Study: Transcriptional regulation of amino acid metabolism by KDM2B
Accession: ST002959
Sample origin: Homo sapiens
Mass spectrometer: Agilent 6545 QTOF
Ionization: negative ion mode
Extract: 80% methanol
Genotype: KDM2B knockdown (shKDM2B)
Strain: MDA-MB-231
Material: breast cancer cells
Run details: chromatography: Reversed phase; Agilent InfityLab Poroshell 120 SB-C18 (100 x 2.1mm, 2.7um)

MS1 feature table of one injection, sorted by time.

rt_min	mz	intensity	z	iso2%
18.08	180.8987	7.7e4	-	-
18.08	483.0081	6.0e4	-	-
18.08	221.8510	5.1e4	-	-
18.08	627.3784	4.6e4	-	-
18.08	417.0002	4.2e4	-	-
18.09	349.0125	5.4e4	-	-
18.11	341.2702	4.2e4	-	-
18.11	349.2051	3.9e4	-	-
18.12	337.2051	2.9e5	1	-
18.12	385.3144	1.0e5	-	-
18.12	173.0231	8.3e4	-	-
18.12	551.4025	5.8e4	-	-
18.12	515.0148	4.5e4	-	-
18.13	207.0177	6.9e4	-	-
18.13	497.0244	4.4e4	-	-
18.13	475.0208	3.6e4	-	-
18.15	611.5636	6.9e4	-	-
18.15	357.2645	4.3e4	-	-
18.15	629.4444	3.8e4	-	-
18.16	355.2857	5.5e4	1	-
18.16	467.0145	3.8e4	-	-
18.17	469.0289	6.5e4	-	-
18.18	445.0118	3.7e4	-	-
18.19	173.0269	9.6e4	-	-
18.19	401.3094	5.7e4	1	-
18.19	600.5335	4.9e4	-	-
18.19	509.3343	4.4e4	-	-
18.19	395.0143	3.6e4	-	-
18.20	804.5779	1.0e5	-	-
18.20	327.2538	8.3e4	1	-
18.20	201.0219	4.2e4	-	-
18.21	550.4037	2.3e5	-	-
18.21	415.0211	5.7e4	-	-
18.21	435.0076	4.3e4	-	-
18.22	571.4186	7.5e4	-	-
18.22	367.2461	6.0e4	-	-
18.22	440.9984	4.8e4	-	-
18.22	405.2839	3.9e4	-	-
18.23	584.4384	4.0e4	-	-
18.25	613.4290	7.7e4	-	-
18.25	570.4228	6.1e4	-	-
18.25	614.4303	6.0e4	-	-
18.25	630.4423	5.5e4	-	-
18.25	615.4263	4.8e4	-	-
18.25	361.0113	3.9e4	-	-
18.25	492.3893	3.7e4	-	-
18.25	373.0104	1.5e5	-	-
18.25	417.0003	4.9e4	-	-
18.26	445.0319	3.8e4	-	-
18.27	491.3865	1.1e5	-	-
18.27	345.2815	9.6e4	-	-
18.27	308.1982	6.6e4	-	-
18.27	585.4350	6.4e4	-	-
18.27	191.8594	5.2e4	-	-
18.27	405.2653	4.6e4	-	-
18.27	449.0239	4.2e4	-	-
18.27	193.8568	4.0e4	-	-
18.27	486.2915	3.7e4	-	-
18.28	501.4147	1.9e5	1	-
18.28	429.1942	8.3e4	1	36
18.28	442.2843	5.6e4	-	-
18.28	500.4186	5.0e4	-	-
18.29	291.0071	2.1e5	-	-
18.29	355.0201	1.1e5	-	-
18.29	443.2802	8.0e4	1	-
18.29	612.4319	6.7e4	-	-
18.29	180.8987	6.3e4	-	-
18.29	656.4384	5.5e4	1	-
18.29	451.0380	5.3e4	-	-
18.29	283.0004	4.4e4	-	-
18.29	253.0101	4.4e4	-	-
18.29	487.2876	3.5e4	-	-
18.31	329.2696	9.4e4	1	-
18.31	128.9956	6.9e4	-	-
18.32	586.4364	4.1e4	-	-
18.33	419.0323	6.1e4	-	-
18.33	331.0221	5.7e4	-	-
18.33	463.0224	4.7e4	-	-
18.33	411.0089	3.7e4	-	-
18.34	301.0120	6.8e4	-	-
18.34	465.0178	5.9e4	-	-
18.34	299.0161	5.8e4	-	-
18.34	257.0056	5.0e4	-	-
18.35	315.0276	4.4e4	-	-
18.35	403.0018	3.7e4	-	-
18.36	477.0378	4.2e4	-	-
18.36	445.0123	3.6e4	-	-
18.37	228.9897	4.5e4	-	-
18.37	363.0281	4.4e4	-	-
18.38	353.0042	4.9e4	-	-
18.38	479.0333	3.9e4	-	-
18.39	283.0212	4.4e4	-	-
18.40	451.0025	5.7e4	-	-
18.40	495.0282	4.9e4	-	-
18.40	547.0208	3.8e4	-	-
18.41	397.0296	4.0e4	-	-
18.42	433.3338	4.2e4	-	-
18.44	170.9863	6.1e4	-	-
18.45	381.2311	1.2e5	1	-
18.45	349.0127	5.9e4	-	-
18.45	371.0148	4.8e4	-	-
18.45	417.0002	4.4e4	-	-
18.48	403.0205	3.8e4	-	-
18.49	241.0104	2.2e5	-	-
18.49	283.0003	3.8e4	-	-
18.49	374.9896	3.6e4	-	-
18.50	269.0061	5.7e4	-	-
18.51	308.0428	5.3e4	-	-
18.53	180.9880	9.7e4	-	-
18.54	340.2037	1.4e5	-	-
18.54	207.0175	1.3e5	-	-
18.54	242.9429	8.6e4	-	-
18.55	351.0087	8.6e4	-	-
18.55	308.0797	5.7e4	-	-
18.56	244.0692	7.4e4	-	-
18.57	291.0657	3.4e5	-	-
18.57	286.9965	7.0e4	-	-
18.58	333.0804	1.5e5	-	-
18.58	278.0511	1.5e5	-	-
18.58	367.0030	7.2e4	-	-
18.58	324.9924	3.9e4	-	-
18.60	226.9942	2.6e5	-	-
18.60	139.0000	4.4e4	-	-
18.60	365.0632	3.8e4	-	-
18.61	289.0731	3.1e5	-	-
18.61	209.0033	2.2e5	-	-
18.61	194.9876	1.9e5	-	-
18.61	323.0138	1.4e5	-	-
18.61	223.0196	1.3e5	-	-
18.61	293.0688	9.9e4	-	-
18.61	381.0187	6.1e4	-	-
18.61	160.0094	6.1e4	-	-
18.61	431.0155	5.3e4	-	-
18.61	449.0058	5.3e4	-	-
18.62	172.0269	1.6e5	-	-
18.62	288.0769	1.1e5	-	-
18.62	267.0101	8.0e4	-	-
18.62	152.9994	5.7e4	-	-
18.62	126.9999	5.1e4	-	-
18.62	283.0211	3.9e4	-	-
18.63	92.9942	1.8e5	-	-
18.63	141.9933	7.4e4	-	-
18.64	245.0659	3.2e5	-	-
18.64	334.0759	2.1e5	-	-
18.64	103.0229	1.5e5	-	-
18.64	285.0007	7.4e4	-	-
18.64	445.0319	4.0e4	-	-
18.65	264.0366	3.0e5	-	-
18.65	317.0068	8.3e4	-	-
18.65	110.9744	7.7e4	-	-
18.65	146.0302	7.5e4	-	-
18.65	185.0059	7.1e4	-	-
18.65	363.0720	6.3e4	-	-
18.65	413.0246	5.1e4	-	-
18.67	148.0266	1.8e5	-	-
18.67	335.0726	1.3e5	-	-
18.67	164.0409	1.2e5	-	-
18.67	348.0590	6.6e4	-	-
18.67	252.9936	5.9e4	-	-
18.68	207.0458	1.8e5	-	-
18.69	118.0351	2.6e5	-	-
18.69	251.0537	2.6e5	-	-
18.69	281.0451	2.2e5	1	-
18.69	163.0046	2.1e5	-	-
18.69	139.9963	2.1e5	-	-
18.69	145.0280	1.9e5	-	-
18.69	360.0721	5.0e4	-	-
18.70	202.0185	3.0e5	-	-
18.70	294.0643	1.6e5	-	-
18.70	292.0314	9.1e4	-	-
18.70	160.0265	6.2e4	-	-
18.70	229.0572	3.8e4	-	-
18.71	248.5813	5.2e4	-	-
18.72	230.0538	3.0e5	-	-
18.72	192.0332	1.9e5	-	-
18.72	144.0317	1.4e5	-	-
18.72	160.9755	1.3e5	-	-
18.72	295.0603	1.2e5	-	-
18.72	296.6169	6.1e4	-	-
18.74	265.0325	2.3e5	-	-
18.74	318.0676	2.1e5	-	-
18.74	170.8320	1.8e5	-	-
18.74	133.0107	1.6e5	-	-
18.74	346.0566	1.2e5	-	-
18.74	345.0609	8.2e4	-	-
18.74	401.0488	4.7e4	-	-
18.74	308.0421	4.2e4	-	-
18.74	107.0138	4.0e4	-	-
18.75	280.0481	2.9e5	-	-
18.75	157.0147	2.6e5	-	-
18.75	149.0228	2.3e5	-	-
18.75	165.0374	2.3e5	-	-
18.75	201.0219	1.3e5	-	-
18.75	162.0422	1.0e5	-	-
18.75	400.0521	3.8e4	-	-
18.76	193.0295	2.0e5	-	-
18.76	364.0679	8.0e4	-	-
18.76	251.9684	7.8e4	-	-
18.76	416.0602	4.2e4	-	-
18.77	187.0424	1.6e5	-	-
18.77	222.0243	9.8e4	-	-
18.78	279.0530	1.6e5	-	-
18.78	168.8351	1.2e5	-	-
18.78	129.0196	1.1e5	-	-
18.80	173.0269	2.6e5	-	-
18.80	287.0385	6.2e4	-	-
18.81	132.8665	7.9e4	-	-
18.81	146.0107	5.0e4	-	-
18.81	302.0502	4.9e4	-	-
18.82	178.0170	3.3e5	-	-
18.82	347.0525	5.0e4	-	-
18.82	371.0571	4.5e4	-	-
18.82	344.0643	4.3e4	-	-
18.82	137.0049	4.2e4	-	-
18.82	324.0555	3.9e4	-	-
18.83	259.0492	1.7e5	-	-
18.83	332.0413	1.4e5	-	-
18.83	142.9895	1.4e5	-	-
18.83	172.8291	1.0e5	-	-
18.83	195.0256	9.6e4	-	-
18.83	164.8349	7.5e4	-	-
18.83	160.0094	4.7e4	-	-
18.83	376.0482	3.9e4	-	-
18.83	301.0536	3.8e4	-	-
18.84	215.0417	7.8e4	-	-
18.84	238.0365	5.8e4	-	-
18.84	372.0537	4.5e4	-	-
18.86	350.0514	1.3e5	-	-
18.86	351.0479	6.9e4	-	-
18.88	349.0553	1.2e5	-	-
18.89	117.0178	2.0e5	-	-
18.89	194.0295	1.0e5	-	-
18.89	208.0449	4.8e4	-	-
18.89	358.0376	3.9e4	-	-
18.90	303.0556	9.9e4	-	-
18.90	330.0485	6.8e4	-	-
18.90	415.0644	4.5e4	-	-
18.90	357.0410	4.3e4	-	-
18.93	331.0448	1.2e5	-	-
18.93	196.9847	6.2e4	-	-
18.94	293.0446	8.2e4	-	-
18.94	186.9330	4.0e4	-	-
18.95	292.0489	1.2e5	-	-
18.95	238.9962	5.9e4	-	-
18.95	402.0443	5.2e4	-	-
19.00	144.9906	8.2e4	-	-
19.01	134.8636	4.3e4	-	-
19.03	128.9582	6.2e4	-	-
19.06	188.9322	4.9e4	-	-
19.07	201.9314	9.3e4	-	-
19.07	170.9899	7.8e4	-	-
19.13	207.0289	7.1e4	-	-
19.18	190.0202	8.5e4	-	-
19.18	206.0325	5.3e4	-	-
19.19	102.9553	6.1e4	-	-
19.23	426.0222	1.2e5	-	-
19.30	247.0453	5.9e4	-	-
19.34	101.0229	7.8e4	-	-
19.34	138.9836	5.5e4	-	-
19.35	164.9263	9.0e4	-	-
19.36	403.5551	5.5e4	-	-
19.37	382.5506	6.7e4	-	-
19.38	221.9459	1.0e5	-	-
19.40	442.0177	5.4e4	-	-
19.40	604.9050	4.0e4	-	-
19.41	209.0276	5.0e4	-	-
19.42	189.0178	5.9e4	-	-
19.42	402.9943	5.9e4	-	-
19.46	234.0254	9.4e4	-	-
19.46	248.0411	8.6e4	-	-
19.46	188.0215	4.8e4	-	-
19.48	235.0218	7.5e4	-	-
19.54	188.9808	5.4e4	-	-
19.55	233.0298	3.9e4	-	-
19.57	206.9719	4.4e4	-	-
19.68	567.9149	9.7e4	-	-
19.69	178.9768	5.3e4	-	-
19.77	98.9543	1.4e5	-	-
19.83	165.0203	1.5e5	-	-
19.84	505.9877	2.6e5	1	-
19.86	163.0408	1.1e5	-	-
19.86	188.9809	3.7e4	-	-
20.00	289.0581	9.6e4	1	-
20.04	196.9401	5.3e4	-	-
20.04	197.9395	4.9e4	-	-
20.04	199.9354	3.8e4	-	-
20.09	164.0236	4.0e4	-	-
20.17	521.9839	6.6e4	-	-
20.23	193.0155	7.1e4	-	-
20.28	135.0093	4.3e4	-	-
20.34	174.0080	7.0e4	-	-
20.36	188.9065	3.8e4	-	-
20.38	135.0286	4.2e4	-	-
20.44	103.0386	6.0e4	-	-
20.45	146.0254	1.0e5	-	-
20.45	135.0093	4.1e4	-	-
20.47	170.9405	4.4e4	-	-
20.50	178.0233	3.6e4	-	-
20.57	116.9270	9.7e4	-	-
20.65	174.0444	7.2e4	-	-
20.69	117.0179	9.3e4	-	-
20.81	228.8850	4.1e4	-	-
20.92	174.0081	6.5e4	-	-
20.99	117.0179	9.7e4	-	-
21.00	177.8437	6.3e4	-	-
21.04	116.9270	9.0e4	-	-
21.05	174.0080	6.6e4	-	-
21.10	174.0444	7.0e4	-	-
21.15	229.8816	7.7e4	-	-
21.15	102.9474	6.6e4	-	-
21.27	174.0080	6.5e4	-	-
21.34	192.9280	7.5e4	-	-
21.37	174.0444	7.2e4	-	-
21.52	163.0048	4.8e4	-	-
21.52	267.8559	3.7e4	-	-
21.62	103.0386	5.9e4	-	-
21.65	222.8518	4.6e4	-	-
21.70	193.0154	5.6e4	-	-
21.86	182.8957	4.8e4	-	-
21.88	123.9450	6.7e4	-	-
21.88	173.0253	3.6e4	-	-
21.90	170.8697	3.9e4	-	-
21.92	102.9474	7.5e4	-	-
21.93	163.0047	4.9e4	-	-
21.94	136.9084	7.2e4	-	-
21.94	211.8733	5.3e4	-	-
21.95	192.9279	6.5e4	-	-
21.96	180.8987	1.5e5	-	-
21.96	163.0409	4.9e4	-	-
22.04	233.9303	3.9e4	-	-
22.13	174.0079	6.0e4	-	-
22.20	170.9403	3.6e4	-	-
22.24	103.0386	6.0e4	-	-
22.36	193.0155	5.0e4	-	-
22.41	164.9263	6.8e4	-	-
22.46	165.0199	6.4e4	-	-
22.47	116.9270	1.2e5	-	-
22.58	165.0202	7.1e4	-	-
22.65	164.9263	7.3e4	-	-
22.75	197.9394	3.7e4	-	-
22.86	190.0007	9.1e4	-	-
23.00	220.8546	4.3e4	-	-
23.05	170.8696	3.9e4	-	-
23.08	192.9279	6.8e4	-	-
23.10	102.9474	7.3e4	-	-
23.15	163.0048	4.8e4	-	-
23.34	102.9474	5.1e4	-	-
23.41	165.0202	7.2e4	-	-
23.42	178.0154	6.2e4	-	-
23.74	103.0386	6.4e4	-	-
23.78	106.0212	4.5e4	-	-
24.13	164.9263	7.4e4	-	-
24.18	189.0204	1.5e5	-	-
24.18	201.8014	1.1e5	-	-
24.19	162.9852	6.2e4	-	-
24.19	219.0310	3.9e4	-	-
24.21	193.0154	4.9e4	-	-
24.22	178.9995	1.3e5	-	-
24.25	93.0063	3.8e4	-	-
24.31	165.0201	7.0e4	-	-
24.33	90.0182	4.1e4	-	-
24.41	192.9279	5.4e4	-	-
24.52	164.9263	6.7e4	-	-
24.58	165.0202	6.2e4	-	-
24.61	193.0154	4.9e4	-	-
24.71	192.9278	5.6e4	-	-
24.75	103.0386	5.7e4	-	-
24.75	188.0242	4.1e4	-	-
24.76	165.0201	7.0e4	-	-
24.77	131.0336	4.8e4	-	-
24.83	162.9851	6.4e4	-	-
24.86	193.0154	4.6e4	-	-
24.94	102.9474	6.2e4	-	-
24.99	206.0469	3.5e4	-	-
24.99	161.9889	3.6e4	-	-
25.10	103.0386	5.5e4	-	-
25.20	193.8146	6.2e4	-	-
25.37	163.0046	4.5e4	-	-
25.41	221.8510	1.6e5	-	-
25.41	223.8483	1.6e5	-	-
25.45	116.9270	1.1e5	-	-
25.45	163.0047	4.3e4	-	-
25.45	179.8408	6.1e4	-	-
25.54	162.9853	5.3e4	-	-
25.82	134.8636	5.5e4	-	-
25.86	157.8618	5.9e4	-	-
25.90	117.0179	8.9e4	-	-
25.92	174.9326	3.1e5	-	-
25.99	163.0045	4.1e4	-	-
26.01	178.9031	4.4e4	-	-
26.09	116.9270	8.7e4	-	-
26.09	320.8865	6.4e4	-	-
26.09	305.8604	4.8e4	-	-
26.09	196.8840	5.2e4	-	-
26.13	172.8668	1.3e5	-	-
26.13	316.8013	4.4e4	-	-
26.13	163.0046	3.8e4	-	-
26.16	105.9343	4.2e4	-	-
26.19	472.7602	3.6e4	1	-
26.22	498.7839	4.9e4	-	-
